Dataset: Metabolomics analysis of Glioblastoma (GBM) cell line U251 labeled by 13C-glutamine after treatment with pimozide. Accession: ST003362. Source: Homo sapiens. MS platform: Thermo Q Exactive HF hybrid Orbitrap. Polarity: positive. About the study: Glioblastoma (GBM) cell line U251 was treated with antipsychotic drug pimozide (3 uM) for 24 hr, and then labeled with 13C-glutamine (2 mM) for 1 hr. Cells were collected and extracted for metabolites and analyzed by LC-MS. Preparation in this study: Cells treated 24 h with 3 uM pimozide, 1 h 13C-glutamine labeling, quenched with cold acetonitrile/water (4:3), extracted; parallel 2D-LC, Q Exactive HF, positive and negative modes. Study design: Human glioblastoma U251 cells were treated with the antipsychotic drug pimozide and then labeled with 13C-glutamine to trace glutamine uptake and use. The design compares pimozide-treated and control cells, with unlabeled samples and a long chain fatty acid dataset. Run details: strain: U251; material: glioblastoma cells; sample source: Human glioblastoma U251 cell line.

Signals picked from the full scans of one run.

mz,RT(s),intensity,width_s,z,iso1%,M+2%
284.170,731,1.2e6,4,1,15,-
237.196,731,7.1e5,4,-,-,-
473.384,731,6.4e5,4,1,32,-
267.144,731,1.7e5,3,-,-,-
828.419,732,2.5e5,3,-,-,-
827.752,732,1.3e5,3,-,-,-
828.086,732,3.8e5,3,-,-,-
827.919,732,2.9e5,3,3,122,-
358.205,732,1.4e5,3,-,-,-
237.133,732,2.3e5,5,-,-,-
254.159,732,2.8e5,5,-,-,-
174.055,733,4.7e5,3,1,11,-
205.154,733,2.6e5,17,-,-,-
191.127,734,2.2e5,11,-,-,-
270.191,734,2.0e5,4,-,-,-
319.186,735,1.4e5,107,-,-,-
208.154,735,1.4e5,11,-,-,-
365.227,735,2.6e5,110,-,-,-
761.066,737,1.6e5,3,-,-,-
760.398,738,2.0e5,2,3,114,-
419.188,738,1.5e5,1,-,-,-
401.182,741,1.5e5,1,-,-,-
197.079,741,2.0e5,114,-,-,-
60.056,742,4.4e5,316,-,-,-
283.094,742,1.3e5,43,-,-,-
60.057,742,1.5e5,301,-,-,-
120.102,742,2.8e5,138,-,-,-
354.310,744,1.3e5,29,-,-,-
296.258,745,3.4e5,85,1,21,-
280.263,745,4.0e5,93,1,22,-
217.107,746,2.0e5,4,-,-,-
314.268,746,1.4e5,57,-,-,-
257.099,746,8.0e5,3,1,10,-
336.250,746,1.5e5,28,-,-,-
313.143,748,2.3e5,7,-,-,-
279.159,748,2.5e5,32,-,-,-
282.279,749,1.0e6,7,1,20,-
489.231,749,1.9e5,6,-,-,-
397.183,749,1.9e5,23,-,-,-
399.198,749,1.7e5,25,-,-,-
